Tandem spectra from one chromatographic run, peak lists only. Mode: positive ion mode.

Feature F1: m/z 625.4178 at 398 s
FAINT (<5%): 245.937 393.973 475.996 477.989 558.016 | MODERATE (5-20%): 228.203 540.004 | INTENSE (>20%): 227.200 622.028 623.031

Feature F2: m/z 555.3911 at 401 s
FAINT (<5%): 133.085 | MODERATE (5-20%): 228.203 255.231 555.392 | INTENSE (>20%): 227.201

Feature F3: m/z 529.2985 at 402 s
FAINT (<5%): 95.083 295.223 415.264 458.272 522.847 527.331 527.427 | MODERATE (5-20%): 89.056 133.085 177.113 227.200 256.236 303.109 457.276 525.854 526.353 | INTENSE (>20%): 255.231 529.298

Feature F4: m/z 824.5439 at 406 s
FAINT (<5%): 255.232 256.236 595.328 820.593 | INTENSE (>20%): 824.543

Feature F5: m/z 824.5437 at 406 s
FAINT (<5%): 255.232 256.236 595.333 820.591 | INTENSE (>20%): 824.544

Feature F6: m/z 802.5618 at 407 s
FAINT (<5%): 177.111 | MODERATE (5-20%): 89.058 133.085 256.235 802.561 | INTENSE (>20%): 255.232

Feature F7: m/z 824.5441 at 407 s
FAINT (<5%): 255.233 256.236 595.329 820.588 | INTENSE (>20%): 824.544

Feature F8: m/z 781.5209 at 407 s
MODERATE (5-20%): 781.521 | INTENSE (>20%): 779.514

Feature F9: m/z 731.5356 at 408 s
FAINT (<5%): 89.059 | MODERATE (5-20%): 133.086 256.235 713.505 | INTENSE (>20%): 255.232 731.536

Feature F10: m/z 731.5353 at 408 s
FAINT (<5%): 714.508 | MODERATE (5-20%): 89.058 133.085 256.236 713.505 | INTENSE (>20%): 255.232 731.534

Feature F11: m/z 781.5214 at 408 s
MODERATE (5-20%): 781.520 | INTENSE (>20%): 779.514

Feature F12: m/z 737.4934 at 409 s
MODERATE (5-20%): 737.494 | INTENSE (>20%): 735.488

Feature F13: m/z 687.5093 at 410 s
FAINT (<5%): 89.059 | MODERATE (5-20%): 133.085 256.236 669.479 670.483 | INTENSE (>20%): 255.232 687.510

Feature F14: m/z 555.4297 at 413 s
FAINT (<5%): 133.085 | MODERATE (5-20%): 256.236 537.399 538.405 555.430 | INTENSE (>20%): 255.232

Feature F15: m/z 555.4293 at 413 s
FAINT (<5%): 538.403 | MODERATE (5-20%): 256.236 537.399 555.430 | INTENSE (>20%): 255.232

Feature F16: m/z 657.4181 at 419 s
FAINT (<5%): 134.091 145.105 161.129 200.136 215.126 227.200 235.098 285.264 301.127 403.196 417.211 445.242 626.347 654.417 | MODERATE (5-20%): 199.132 503.278 519.284 | INTENSE (>20%): 657.419

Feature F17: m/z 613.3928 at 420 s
FAINT (<5%): 89.057 111.039 119.088 133.084 184.067 185.076 430.297 490.321 550.339 609.356 611.349 611.424 | MODERATE (5-20%): 199.130 227.205 459.251 475.251 610.361 | INTENSE (>20%): 613.395

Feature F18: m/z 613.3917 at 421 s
FAINT (<5%): 203.181 215.090 215.130 287.170 419.277 430.300 489.329 491.347 553.373 | MODERATE (5-20%): 133.085 199.132 459.250 475.255 490.329 550.332 611.364 | INTENSE (>20%): 610.368 613.392

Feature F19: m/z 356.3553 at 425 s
FAINT (<5%): 97.066 133.106 268.219 | MODERATE (5-20%): 91.058 109.101 111.113 130.075 135.118 156.137 300.219 310.309 321.315 331.303 332.303 333.305 354.314 | INTENSE (>20%): 338.339 339.344

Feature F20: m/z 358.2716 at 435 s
FAINT (<5%): 193.117 | MODERATE (5-20%): 85.065 93.067 101.060 119.087 145.103 163.152 215.178 218.199 296.292 311.313 315.292 356.289 356.314 | INTENSE (>20%): 358.272

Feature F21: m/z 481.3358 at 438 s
FAINT (<5%): 102.067 177.115 221.141 | MODERATE (5-20%): 239.235 285.268 | INTENSE (>20%): 89.058 133.085 283.263 284.268

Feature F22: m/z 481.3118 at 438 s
FAINT (<5%): 87.043 124.080 188.103 199.124 239.237 285.266 | MODERATE (5-20%): 89.058 133.085 177.111 284.268 | INTENSE (>20%): 283.263 481.307

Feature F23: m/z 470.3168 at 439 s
FAINT (<5%): 85.098 95.084 97.100 133.085 188.103 285.264 333.180 365.315 467.536 468.352 | MODERATE (5-20%): 89.058 166.088 239.236 284.265 351.209 470.318 | INTENSE (>20%): 283.263

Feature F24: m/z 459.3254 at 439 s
FAINT (<5%): 123.115 221.135 239.234 | MODERATE (5-20%): 89.058 177.114 | INTENSE (>20%): 133.086 283.263 284.267

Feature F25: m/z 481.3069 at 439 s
FAINT (<5%): 177.114 221.135 239.240 470.305 | MODERATE (5-20%): 89.058 133.084 284.266 | INTENSE (>20%): 283.263 481.307

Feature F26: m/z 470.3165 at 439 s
FAINT (<5%): 89.054 95.086 123.114 133.085 351.704 | MODERATE (5-20%): 177.110 239.238 351.198 470.318 | INTENSE (>20%): 283.263 284.268

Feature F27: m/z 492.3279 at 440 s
MODERATE (5-20%): 89.058 133.084 171.140 188.102 196.134 239.240 255.228 276.155 279.022 284.249 284.267 329.732 375.301 415.341 424.740 465.372 489.982 | INTENSE (>20%): 283.264

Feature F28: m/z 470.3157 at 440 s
FAINT (<5%): 87.042 96.089 133.087 144.069 166.087 171.140 188.100 200.176 239.239 285.269 468.339 | MODERATE (5-20%): 83.086 89.057 109.103 470.310 | INTENSE (>20%): 283.263 284.270

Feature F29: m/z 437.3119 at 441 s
FAINT (<5%): 131.068 153.163 161.068 246.038 251.232 286.261 | MODERATE (5-20%): 98.983 123.116 124.080 134.092 309.192 377.271 | INTENSE (>20%): 89.058 133.085 177.112 239.236 283.264 284.267

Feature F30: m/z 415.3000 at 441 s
FAINT (<5%): 87.041 123.111 131.074 139.146 155.103 187.957 | MODERATE (5-20%): 83.085 109.100 177.113 178.114 199.125 239.236 284.263 285.266 356.294 | INTENSE (>20%): 89.057 133.084 283.261

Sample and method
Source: Homo sapiens
MS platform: maXis
Study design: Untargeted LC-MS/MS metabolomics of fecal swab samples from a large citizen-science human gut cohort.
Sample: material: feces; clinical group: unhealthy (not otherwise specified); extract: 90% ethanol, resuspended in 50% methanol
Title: AmericanGut3K dataset
Keywords: Fecal
MassIVE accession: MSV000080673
